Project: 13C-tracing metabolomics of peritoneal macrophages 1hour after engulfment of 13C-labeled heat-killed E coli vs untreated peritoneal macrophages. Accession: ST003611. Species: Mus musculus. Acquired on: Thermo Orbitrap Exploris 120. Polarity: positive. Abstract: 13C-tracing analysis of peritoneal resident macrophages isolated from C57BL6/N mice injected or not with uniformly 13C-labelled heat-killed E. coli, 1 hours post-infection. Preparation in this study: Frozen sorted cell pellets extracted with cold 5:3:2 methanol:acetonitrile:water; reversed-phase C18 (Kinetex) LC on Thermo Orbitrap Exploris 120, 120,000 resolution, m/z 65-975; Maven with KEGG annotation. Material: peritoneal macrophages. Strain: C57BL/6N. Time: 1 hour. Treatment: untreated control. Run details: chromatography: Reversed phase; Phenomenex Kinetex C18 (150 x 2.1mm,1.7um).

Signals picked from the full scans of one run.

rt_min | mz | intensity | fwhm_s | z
1.94 | 652.383 | 7.0e4 | 14 | -
1.94 | 351.178 | 6.0e4 | 8 | -
1.94 | 510.392 | 2.9e5 | 6 | -
1.94 | 135.081 | 1.7e5 | 2 | -
1.94 | 815.487 | 1.2e5 | 9 | -
1.94 | 271.227 | 1.0e5 | 88 | -
1.94 | 888.568 | 8.6e4 | 12 | -
1.94 | 529.312 | 7.0e4 | 2 | -
1.94 | 229.216 | 6.8e4 | 1 | -
1.95 | 199.130 | 5.2e5 | 2 | -
1.95 | 394.301 | 3.3e5 | 8 | -
1.95 | 369.264 | 2.9e5 | 2 | -
1.95 | 151.112 | 2.7e5 | 2 | -
1.95 | 443.241 | 2.5e5 | 2 | -
1.95 | 175.169 | 2.3e5 | 2 | -
1.95 | 391.284 | 2.3e5 | 11 | -
1.95 | 111.519 | 1.8e5 | 17 | -
1.95 | 230.106 | 1.8e5 | 1 | -
1.95 | 141.091 | 1.5e5 | 3 | -
1.95 | 311.222 | 1.3e5 | 10 | -
1.95 | 177.149 | 1.3e5 | 2 | -
1.95 | 288.253 | 1.1e5 | 2 | -
1.95 | 431.756 | 9.0e4 | 12 | -
1.95 | 399.266 | 8.7e4 | 6 | -
1.95 | 450.342 | 8.1e4 | 1 | -
1.95 | 221.115 | 7.5e4 | 4 | -
1.95 | 422.743 | 6.9e4 | 5 | -
1.95 | 802.479 | 6.5e4 | 5 | -
1.95 | 94.546 | 6.4e4 | 6 | -
1.95 | 179.107 | 6.3e4 | 4 | -
1.95 | 422.311 | 7.3e5 | 2 | 1
1.95 | 110.521 | 2.2e5 | 12 | -
1.95 | 250.619 | 1.7e5 | 2 | -
1.95 | 272.258 | 1.4e5 | 2 | -
1.95 | 384.289 | 1.2e5 | 2 | -
1.95 | 157.159 | 8.2e4 | 2 | -
1.95 | 388.342 | 8.1e4 | 8 | -
1.95 | 267.193 | 7.6e4 | 2 | -
1.95 | 309.652 | 7.5e4 | 2 | -
1.95 | 195.101 | 6.6e4 | 12 | -
